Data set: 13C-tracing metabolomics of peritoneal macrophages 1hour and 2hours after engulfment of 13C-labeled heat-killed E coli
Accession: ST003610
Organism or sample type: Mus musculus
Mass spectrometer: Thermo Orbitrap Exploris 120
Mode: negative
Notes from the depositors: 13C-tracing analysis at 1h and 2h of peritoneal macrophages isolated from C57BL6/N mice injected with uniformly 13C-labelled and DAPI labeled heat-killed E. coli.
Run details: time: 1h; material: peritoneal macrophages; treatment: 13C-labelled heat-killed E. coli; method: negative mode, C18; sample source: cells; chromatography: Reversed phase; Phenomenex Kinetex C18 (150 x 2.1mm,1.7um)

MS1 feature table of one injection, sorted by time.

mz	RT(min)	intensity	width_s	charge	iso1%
125.900	3.18	1.2e5	2	-	-
844.606	3.18	1.1e5	9	-	-
761.516	3.18	1.1e5	3	-	-
630.370	3.18	7.0e4	2	-	-
503.209	3.19	1.8e5	16	-	-
846.638	3.19	1.2e5	9	-	-
365.238	3.19	1.4e5	5	-	-
291.067	3.19	1.1e5	26	-	-
180.034	3.19	1.1e5	14	-	-
631.365	3.19	8.2e4	4	-	-
585.360	3.20	4.9e5	78	-	-
645.130	3.20	2.5e5	2	1	54
367.273	3.20	2.3e5	3	-	-
278.050	3.20	1.9e5	9	-	-
458.261	3.20	1.2e5	6	-	-
573.323	3.20	1.2e5	4	-	-
583.398	3.20	1.0e5	6	-	-
445.248	3.20	1.0e5	2	-	-
112.015	3.20	9.5e4	3	-	-
407.060	3.20	8.6e4	5	-	-
237.099	3.20	7.8e4	3	-	-
446.171	3.20	7.8e4	4	-	-
525.357	3.20	7.8e4	3	-	-
420.153	3.20	3.3e5	19	-	-
732.439	3.20	2.2e5	10	-	-
806.487	3.20	8.1e4	2	-	-
285.083	3.20	7.9e4	3	-	-
515.362	3.20	7.5e4	2	-	-
669.299	3.21	1.7e5	5	-	-
602.357	3.21	1.6e5	7	-	-
168.989	3.21	9.0e4	6	-	-
166.994	3.21	8.1e4	2	-	-
564.251	3.21	7.6e4	6	-	-
850.647	3.21	7.6e4	4	-	-
177.913	3.21	4.2e5	19	-	-
127.341	3.21	1.8e5	5	-	-
823.563	3.21	1.1e5	8	-	-
97.328	3.21	1.1e5	4	-	-
457.275	3.21	9.1e4	4	-	-
715.511	3.21	8.4e4	2	-	-
413.231	3.21	7.4e4	5	-	-
398.258	3.21	6.6e4	2	-	-
83.025	3.22	5.0e5	2	-	-
731.436	3.22	3.8e5	38	-	-
479.118	3.22	2.3e5	9	-	-
603.352	3.22	2.2e5	4	-	-
844.644	3.22	2.1e5	15	-	-
179.910	3.22	1.4e5	18	-	-
365.290	3.22	1.2e5	4	-	-
538.396	3.22	1.0e5	15	-	-
764.560	3.22	9.3e4	4	-	-
651.515	3.22	8.5e4	2	-	-
311.981	3.22	8.2e4	4	-	-
72.607	3.22	7.8e4	11	-	-
365.279	3.22	4.8e5	6	-	-
648.308	3.22	2.0e5	5	-	-
417.172	3.22	1.7e5	10	-	-
826.597	3.22	1.5e5	4	-	-
761.516	3.22	1.2e5	2	-	-
805.553	3.22	1.1e5	7	-	-
753.548	3.22	1.0e5	4	-	-
418.344	3.22	1.0e5	4	-	-
853.615	3.22	7.7e4	2	-	-
615.372	3.22	7.2e4	2	-	-
371.138	3.22	6.5e4	1	-	-
367.256	3.23	3.9e5	6	-	-
345.168	3.23	3.4e5	17	-	-
770.528	3.23	3.1e5	14	-	-
344.170	3.23	2.9e5	11	-	-
649.303	3.23	1.9e5	7	-	-
780.472	3.23	1.6e5	6	-	-
127.341	3.23	1.6e5	2	-	-
248.582	3.23	1.6e5	9	-	-
309.174	3.23	1.3e5	16	-	-
611.329	3.23	1.3e5	13	-	-
167.837	3.23	7.2e4	2	-	-
601.355	3.23	3.8e5	39	-	-
273.075	3.23	2.6e5	30	-	-
733.434	3.23	2.3e5	11	1	51
661.376	3.23	2.0e5	8	-	-
505.206	3.23	1.2e5	6	-	-
365.253	3.23	4.9e5	5	-	-
713.493	3.23	1.5e5	2	-	-
337.018	3.23	9.6e4	2	-	-
404.140	3.23	6.6e4	2	-	-
80.975	3.24	1.1e5	5	-	-
699.980	3.24	1.1e5	4	-	-
613.560	3.24	1.0e5	2	-	-
89.024	3.24	8.5e4	8	-	-
529.297	3.24	1.1e5	5	-	-
121.030	3.24	1.1e5	9	-	-
101.024	3.24	8.7e4	3	-	-
389.296	3.25	2.1e5	3	-	-
591.342	3.25	1.1e5	2	-	-
97.328	3.25	1.0e5	3	-	-
72.993	3.25	1.1e5	11	-	-
523.341	3.25	1.1e5	8	-	-
565.245	3.25	1.0e5	13	-	-
375.286	3.25	9.2e4	8	-	-
813.547	3.25	9.1e4	3	-	-
847.563	3.26	1.3e5	2	-	-
423.145	3.26	1.3e5	9	-	-
71.014	3.26	1.3e5	20	-	-
806.487	3.26	1.3e5	4	-	-
715.423	3.26	1.1e5	16	-	-
411.234	3.26	1.1e5	7	-	-
471.274	3.26	9.4e4	9	-	-
736.486	3.26	8.5e4	2	-	-
514.358	3.26	4.4e5	34	-	-
389.292	3.26	2.7e5	13	-	-
754.552	3.26	2.0e5	2	-	-
545.238	3.26	1.9e5	14	-	-
417.322	3.26	1.8e5	2	-	-
453.271	3.26	1.3e5	5	-	-
551.363	3.26	1.2e5	6	-	-
791.543	3.26	1.2e5	2	-	-
575.248	3.26	1.2e5	13	-	-
723.981	3.26	1.1e5	6	-	-
791.402	3.26	1.0e5	6	-	-
371.138	3.26	9.7e4	2	-	-
65.482	3.26	8.5e4	16	-	-
339.231	3.26	8.4e4	2	-	-
725.994	3.26	8.3e4	2	-	-
656.458	3.27	4.4e5	47	1	31
796.544	3.27	3.5e5	11	-	-
698.471	3.27	3.0e5	3	-	-
792.575	3.27	2.7e5	2	-	-
509.342	3.27	2.5e5	13	-	-
518.281	3.27	1.4e5	14	-	-
869.610	3.27	1.1e5	5	-	-
824.647	3.27	1.1e5	2	-	-
125.900	3.27	1.0e5	1	-	-
161.914	3.27	9.5e4	2	-	-
415.211	3.27	9.3e4	6	-	-
327.180	3.27	8.5e4	4	-	-
75.009	3.27	7.9e4	4	-	-
728.559	3.27	7.9e4	3	-	-
711.479	3.27	3.5e5	3	-	-
599.544	3.27	1.6e5	2	-	-
160.911	3.27	1.5e5	16	-	-
798.558	3.27	1.4e5	14	-	-
509.394	3.27	1.4e5	4	-	-
774.636	3.27	1.2e5	10	-	-
842.591	3.27	1.2e5	15	-	-
741.527	3.27	1.0e5	2	-	-
91.816	3.27	9.5e4	29	-	-
829.571	3.27	2.8e5	36	-	-
367.246	3.27	2.5e5	3	-	-
752.553	3.27	2.5e5	8	1	46
712.988	3.27	1.1e5	5	-	-
285.083	3.27	1.0e5	8	-	-
781.572	3.27	1.0e5	8	-	-
547.235	3.27	9.8e4	6	-	-
501.248	3.27	9.5e4	3	-	-
365.235	3.27	9.1e4	4	-	-
778.554	3.27	7.4e4	2	-	-
488.271	3.28	2.4e5	7	-	-
127.341	3.28	1.6e5	5	-	-
761.534	3.28	1.0e5	2	-	-
147.019	3.28	9.7e4	4	-	-
112.015	3.28	8.6e4	2	-	-
484.331	3.28	8.3e4	6	-	-
299.045	3.28	8.2e4	4	-	-
341.137	3.28	7.7e4	2	-	-
114.020	3.28	7.7e4	2	-	-
348.093	3.28	6.9e4	2	-	-
681.551	3.28	1.9e5	1	-	-
266.151	3.28	1.3e5	4	-	-
147.959	3.28	1.3e5	17	-	-
493.188	3.28	1.1e5	11	-	-
276.054	3.29	5.2e5	61	-	-
365.279	3.29	4.6e5	6	-	-
367.247	3.29	2.5e5	5	-	-
846.560	3.29	2.1e5	29	-	-
275.071	3.29	1.7e5	4	-	-
573.323	3.29	1.3e5	14	-	-
110.899	3.29	1.1e5	21	-	-
313.165	3.29	9.1e4	5	-	-
492.193	3.29	7.8e4	2	-	-
151.874	3.29	6.9e4	2	-	-
134.897	3.29	2.6e5	4	-	-
349.073	3.29	8.5e4	7	-	-
82.972	3.29	5.7e4	2	-	-
705.573	3.30	1.1e5	10	-	-
816.575	3.30	1.1e5	7	-	-
119.947	3.30	9.0e4	5	-	-
876.506	3.30	6.1e4	2	-	-
185.075	3.30	1.4e5	6	-	-
846.638	3.30	1.0e5	2	-	-
613.560	3.31	9.2e4	6	-	-
699.980	3.31	8.7e4	2	2	108
702.541	3.31	6.9e4	3	-	-
681.551	3.31	3.6e5	2	1	38
418.344	3.31	1.3e5	5	-	-
178.067	3.31	1.2e5	4	-	-
166.994	3.31	1.1e5	2	-	-
799.556	3.31	1.0e5	4	-	-
159.066	3.31	8.0e4	2	-	-
457.275	3.31	7.9e4	2	-	-
366.222	3.32	2.3e5	14	-	-
